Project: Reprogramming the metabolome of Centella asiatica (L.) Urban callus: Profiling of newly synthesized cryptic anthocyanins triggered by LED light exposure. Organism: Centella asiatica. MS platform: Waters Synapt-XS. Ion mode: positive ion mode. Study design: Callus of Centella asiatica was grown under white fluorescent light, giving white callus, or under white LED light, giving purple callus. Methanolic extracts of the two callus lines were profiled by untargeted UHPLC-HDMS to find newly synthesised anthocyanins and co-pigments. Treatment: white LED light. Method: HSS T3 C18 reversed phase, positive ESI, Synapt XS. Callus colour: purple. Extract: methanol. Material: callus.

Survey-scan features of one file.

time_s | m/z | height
609 | 291.136 | 2.4e2
610 | 223.115 | 3.2e2
610 | 410.228 | 2.8e2
610 | 177.069 | 2.4e2
610 | 488.210 | 2.2e2
610 | 193.065 | 6.3e2
610 | 445.182 | 4.2e2
610 | 501.179 | 2.8e2
610 | 339.113 | 6.2e2
610 | 428.169 | 2.4e2
610 | 219.081 | 2.3e2
610 | 247.183 | 5.9e2
610 | 386.128 | 2.8e2
610 | 194.131 | 2.4e2
611 | 575.316 | 3.6e2
612 | 354.310 | 3.3e2
612 | 280.124 | 2.8e2
612 | 791.342 | 2.3e2
612 | 636.464 | 2.5e2
614 | 187.141 | 3.4e2
614 | 429.270 | 2.7e2
615 | 247.186 | 6.9e2
615 | 331.231 | 5.5e2
615 | 573.293 | 2.4e2
615 | 325.133 | 6.6e2
615 | 343.145 | 5.9e2
615 | 244.175 | 3.0e2
615 | 249.128 | 3.9e2
615 | 354.314 | 3.5e2
615 | 227.144 | 3.0e2
616 | 1175.430 | 3.4e2
616 | 199.195 | 2.3e2
617 | 599.231 | 6.4e2
617 | 308.090 | 3.6e2
617 | 599.220 | 7.5e2
617 | 224.146 | 3.6e2
617 | 517.211 | 3.2e2
617 | 1175.457 | 3.1e2
617 | 321.100 | 4.0e2
617 | 309.100 | 3.5e2
617 | 553.333 | 3.0e2
617 | 308.095 | 2.7e2
618 | 354.308 | 3.4e2
618 | 437.134 | 2.4e2
618 | 575.327 | 2.2e2
619 | 575.317 | 2.7e2
619 | 599.309 | 2.1e2
619 | 174.141 | 2.2e2
620 | 546.203 | 3.2e2
620 | 177.068 | 3.1e2
620 | 680.490 | 2.5e2
620 | 354.318 | 2.4e2
621 | 380.223 | 2.8e2
621 | 501.269 | 2.8e2
621 | 280.123 | 2.5e2
621 | 354.310 | 3.4e2
621 | 325.135 | 3.2e2
622 | 599.208 | 2.5e2
622 | 542.288 | 2.4e2
623 | 280.118 | 3.1e2
623 | 429.207 | 6.9e2
623 | 424.251 | 3.4e2
623 | 503.251 | 2.5e2
623 | 199.194 | 2.2e2
623 | 352.111 | 2.6e2
623 | 459.224 | 2.4e2
623 | 325.128 | 2.2e2
624 | 454.263 | 2.3e2
624 | 280.121 | 2.3e2
624 | 194.132 | 2.3e2
625 | 527.287 | 3.0e2
626 | 309.249 | 3.6e2
626 | 531.192 | 6.1e2
626 | 354.315 | 3.2e2
626 | 387.142 | 6.4e2
626 | 200.005 | 3.4e2
627 | 747.247 | 6.4e2
627 | 351.113 | 6.0e2
627 | 325.131 | 3.2e2
627 | 280.118 | 3.0e2
627 | 369.126 | 6.7e2
627 | 742.284 | 2.2e2
627 | 387.136 | 7.7e2
627 | 343.144 | 2.3e2
627 | 599.314 | 3.2e2
628 | 187.143 | 2.8e2
628 | 501.273 | 2.3e2
628 | 724.538 | 2.2e2
629 | 331.236 | 4.7e2
629 | 331.231 | 3.8e2
629 | 224.147 | 3.4e2
630 | 336.031 | 4.1e2
631 | 649.243 | 3.0e2
631 | 338.028 | 2.7e2
631 | 437.151 | 2.6e2
631 | 653.194 | 7.1e2
631 | 632.231 | 2.7e2
631 | 1283.421 | 2.4e2
631 | 654.193 | 2.2e2
631 | 653.211 | 5.5e2
631 | 1283.396 | 2.9e2
632 | 437.144 | 4.0e2
632 | 187.140 | 3.2e2
633 | 727.274 | 3.1e2
633 | 459.218 | 3.0e2
633 | 454.263 | 2.4e2
633 | 325.131 | 2.1e2
633 | 174.142 | 2.7e2
634 | 432.274 | 2.6e2
634 | 387.137 | 2.5e2
635 | 359.272 | 2.6e2
635 | 376.272 | 2.6e2
635 | 279.180 | 2.2e2
635 | 549.178 | 3.1e2
635 | 224.147 | 3.2e2
636 | 429.204 | 2.2e2
636 | 280.122 | 2.7e2
636 | 200.004 | 2.9e2
636 | 432.282 | 2.7e2
637 | 599.308 | 2.2e2
637 | 224.148 | 3.2e2
638 | 631.253 | 4.3e2
638 | 280.119 | 3.1e2
638 | 521.168 | 2.3e2
638 | 288.207 | 5.2e2
638 | 631.239 | 3.0e2
638 | 516.211 | 2.8e2
639 | 271.177 | 6.7e2
639 | 648.278 | 2.2e2
639 | 647.279 | 3.7e2
639 | 599.318 | 4.7e2
639 | 387.134 | 3.3e2
639 | 354.312 | 3.1e2
639 | 369.128 | 2.8e2
640 | 599.299 | 2.7e2
640 | 934.355 | 2.2e2
640 | 224.144 | 3.9e2
640 | 541.308 | 2.2e2
640 | 194.135 | 2.8e2
641 | 165.127 | 2.2e2
642 | 539.343 | 2.2e2
642 | 647.271 | 2.7e2
642 | 647.287 | 2.6e2
642 | 280.114 | 2.3e2
642 | 194.132 | 2.7e2
643 | 212.184 | 2.4e2
643 | 280.120 | 3.1e2
643 | 611.352 | 5.8e2
645 | 443.224 | 2.4e2
645 | 187.140 | 2.6e2
645 | 194.137 | 2.2e2
645 | 224.146 | 3.4e2
647 | 601.180 | 7.4e2
647 | 200.003 | 2.9e2
647 | 602.171 | 2.3e2
647 | 599.311 | 2.2e2
647 | 229.159 | 2.2e2
648 | 667.415 | 3.3e2
649 | 461.177 | 4.0e2
649 | 187.142 | 2.5e2
649 | 199.194 | 2.4e2
649 | 174.140 | 2.4e2
649 | 599.316 | 2.2e2
649 | 542.146 | 2.4e2
650 | 540.145 | 3.6e2
650 | 562.131 | 3.2e2
652 | 421.238 | 4.5e2
652 | 439.802 | 2.2e2
652 | 438.268 | 6.7e2
652 | 421.244 | 4.8e2
653 | 354.317 | 2.6e2
654 | 601.332 | 5.0e2
654 | 601.321 | 4.4e2
654 | 232.153 | 2.3e2
655 | 354.312 | 4.0e2
655 | 488.096 | 2.6e2
655 | 486.096 | 2.4e2
655 | 200.005 | 4.3e2
655 | 174.142 | 2.4e2
655 | 315.204 | 2.3e2
655 | 337.185 | 6.1e2
655 | 332.231 | 4.2e2
655 | 583.312 | 2.3e2
656 | 337.190 | 5.2e2
656 | 277.238 | 2.3e2
656 | 359.269 | 2.2e2
656 | 432.278 | 2.9e2
656 | 461.821 | 2.3e2
657 | 224.146 | 3.7e2
657 | 493.205 | 3.5e2
657 | 442.301 | 2.4e2
658 | 432.273 | 2.8e2
659 | 354.317 | 2.9e2
660 | 224.143 | 4.2e2
660 | 194.132 | 2.3e2
660 | 354.312 | 4.1e2
662 | 187.141 | 3.3e2
662 | 224.150 | 2.5e2
663 | 359.270 | 2.3e2
663 | 194.130 | 3.0e2
663 | 185.100 | 2.3e2
664 | 224.146 | 4.6e2
664 | 359.266 | 2.7e2
664 | 325.132 | 5.7e2
664 | 280.121 | 3.0e2
665 | 599.310 | 2.2e2
666 | 325.125 | 2.5e2
667 | 583.320 | 2.4e2
667 | 174.141 | 2.2e2
667 | 432.278 | 5.2e2
667 | 248.190 | 2.2e2
668 | 381.219 | 4.0e2
668 | 611.349 | 2.7e2
669 | 376.259 | 4.0e2
669 | 194.134 | 2.5e2
669 | 280.120 | 2.8e2
669 | 229.157 | 2.5e2
670 | 224.147 | 3.2e2
670 | 171.164 | 3.9e2
671 | 895.314 | 2.4e2
671 | 279.183 | 2.2e2
671 | 873.342 | 2.2e2
671 | 280.116 | 2.6e2
672 | 387.135 | 2.1e2
673 | 354.319 | 2.8e2
674 | 224.148 | 3.6e2
674 | 194.134 | 2.3e2
675 | 478.266 | 5.9e2
675 | 443.231 | 2.5e2
675 | 195.152 | 3.8e2
676 | 325.132 | 6.1e2
676 | 434.276 | 2.2e2
676 | 533.234 | 2.2e2
677 | 359.266 | 2.2e2
678 | 187.142 | 3.2e2
678 | 420.287 | 2.9e2
678 | 485.239 | 5.7e2
678 | 480.282 | 2.3e2
678 | 480.276 | 2.8e2
678 | 843.473 | 2.6e2
679 | 293.233 | 5.7e2
679 | 485.229 | 5.5e2
679 | 280.118 | 3.8e2
679 | 312.245 | 3.0e2
679 | 843.486 | 2.4e2
679 | 843.459 | 2.3e2
679 | 224.146 | 3.7e2
680 | 194.131 | 2.7e2
680 | 359.272 | 2.5e2
681 | 199.196 | 2.3e2
682 | 298.119 | 3.6e2
682 | 597.296 | 2.4e2
682 | 200.008 | 2.4e2
683 | 343.144 | 5.2e2
683 | 325.134 | 3.3e2
683 | 342.134 | 2.2e2
683 | 165.127 | 2.2e2
683 | 280.115 | 2.7e2
683 | 200.004 | 2.4e2
683 | 280.121 | 2.7e2
684 | 244.156 | 7.2e2
684 | 187.140 | 3.0e2
684 | 645.265 | 2.7e2
686 | 457.302 | 4.0e2
686 | 224.148 | 3.8e2
686 | 359.266 | 3.2e2
686 | 433.275 | 3.1e2
686 | 229.158 | 2.3e2
687 | 199.196 | 2.6e2
687 | 433.280 | 3.6e2
687 | 441.202 | 2.2e2
688 | 421.253 | 4.2e2
688 | 421.269 | 3.5e2
688 | 280.119 | 3.1e2
688 | 187.144 | 3.1e2
688 | 194.136 | 2.2e2
688 | 174.142 | 2.6e2
689 | 170.109 | 2.6e2
689 | 610.295 | 2.4e2
689 | 194.132 | 2.3e2
690 | 165.127 | 2.3e2
690 | 615.256 | 7.5e2
691 | 359.268 | 3.0e2
691 | 199.195 | 2.1e2
691 | 680.282 | 2.3e2
691 | 685.234 | 2.6e2
692 | 415.171 | 4.0e2
692 | 224.147 | 3.4e2
692 | 680.268 | 2.8e2
693 | 187.141 | 4.2e2
694 | 269.234 | 3.1e2
694 | 471.295 | 4.9e2
694 | 354.312 | 4.5e2
695 | 354.311 | 4.8e2
695 | 174.141 | 2.2e2
696 | 280.119 | 3.1e2
697 | 200.005 | 2.4e2
697 | 351.237 | 2.2e2
698 | 194.134 | 2.7e2
699 | 269.231 | 5.0e2
699 | 359.269 | 2.9e2
699 | 174.140 | 2.8e2
700 | 348.298 | 5.6e2
700 | 348.303 | 5.3e2
701 | 295.249 | 6.5e2
701 | 641.230 | 2.8e2
701 | 371.181 | 2.7e2
701 | 373.216 | 2.6e2
701 | 408.254 | 4.8e2
701 | 296.254 | 2.6e2
701 | 200.002 | 2.5e2
701 | 619.248 | 2.6e2
701 | 280.121 | 2.5e2
701 | 277.236 | 2.4e2
701 | 359.268 | 2.8e2
702 | 280.113 | 2.5e2
703 | 165.124 | 2.4e2
703 | 558.290 | 2.4e2
703 | 229.159 | 2.5e2
705 | 248.191 | 2.4e2
706 | 557.331 | 4.8e2
706 | 354.304 | 2.8e2
707 | 248.187 | 2.3e2
707 | 174.144 | 2.9e2
707 | 280.117 | 2.7e2
707 | 166.111 | 2.2e2
707 | 354.314 | 4.1e2
707 | 269.235 | 2.5e2
708 | 558.317 | 5.1e2
709 | 224.146 | 4.3e2
709 | 199.191 | 2.2e2
709 | 229.161 | 2.2e2
710 | 557.311 | 6.5e2
710 | 187.141 | 3.6e2
710 | 194.134 | 2.4e2
710 | 359.268 | 3.2e2
710 | 557.290 | 7.1e2
710 | 165.128 | 2.3e2
713 | 187.139 | 2.5e2
713 | 359.268 | 3.4e2
714 | 248.186 | 2.3e2
714 | 194.136 | 2.4e2
714 | 280.115 | 2.2e2
715 | 280.120 | 3.2e2
715 | 174.141 | 2.5e2
716 | 229.158 | 2.4e2
716 | 200.004 | 2.2e2
716 | 354.312 | 4.7e2
716 | 199.189 | 2.4e2
716 | 194.133 | 3.6e2
717 | 280.113 | 3.2e2
717 | 471.321 | 2.5e2
718 | 165.127 | 2.6e2
719 | 199.193 | 2.2e2
719 | 242.303 | 6.8e2
719 | 248.189 | 3.1e2
720 | 274.296 | 2.2e2
721 | 537.337 | 3.0e2
721 | 559.304 | 2.2e2
721 | 559.319 | 2.6e2
723 | 194.129 | 2.2e2
723 | 174.141 | 2.9e2
724 | 354.321 | 3.6e2
725 | 537.330 | 3.1e2
725 | 559.319 | 2.4e2
725 | 194.133 | 2.7e2
725 | 290.290 | 6.0e2
727 | 229.159 | 3.5e2
727 | 311.245 | 2.5e2
727 | 200.008 | 2.2e2
728 | 248.184 | 2.2e2
728 | 351.239 | 2.1e2
728 | 158.110 | 2.2e2
729 | 219.192 | 3.3e2
729 | 318.304 | 7.3e2
730 | 248.189 | 2.6e2
731 | 280.120 | 2.6e2
731 | 224.146 | 3.9e2
731 | 174.143 | 2.4e2
732 | 171.163 | 4.4e2
732 | 359.269 | 3.5e2
732 | 280.122 | 2.5e2
732 | 194.134 | 2.2e2
733 | 351.245 | 2.1e2
734 | 359.265 | 2.9e2
734 | 279.179 | 2.3e2
735 | 280.119 | 3.3e2
735 | 337.260 | 2.3e2
735 | 166.111 | 2.8e2
736 | 280.123 | 2.7e2
737 | 354.310 | 3.9e2
738 | 359.266 | 3.2e2
738 | 248.188 | 2.9e2
738 | 359.268 | 3.4e2
738 | 224.147 | 3.4e2
739 | 250.196 | 4.2e2
739 | 174.141 | 3.1e2
739 | 244.245 | 2.3e2
739 | 339.206 | 2.3e2
740 | 166.113 | 2.5e2
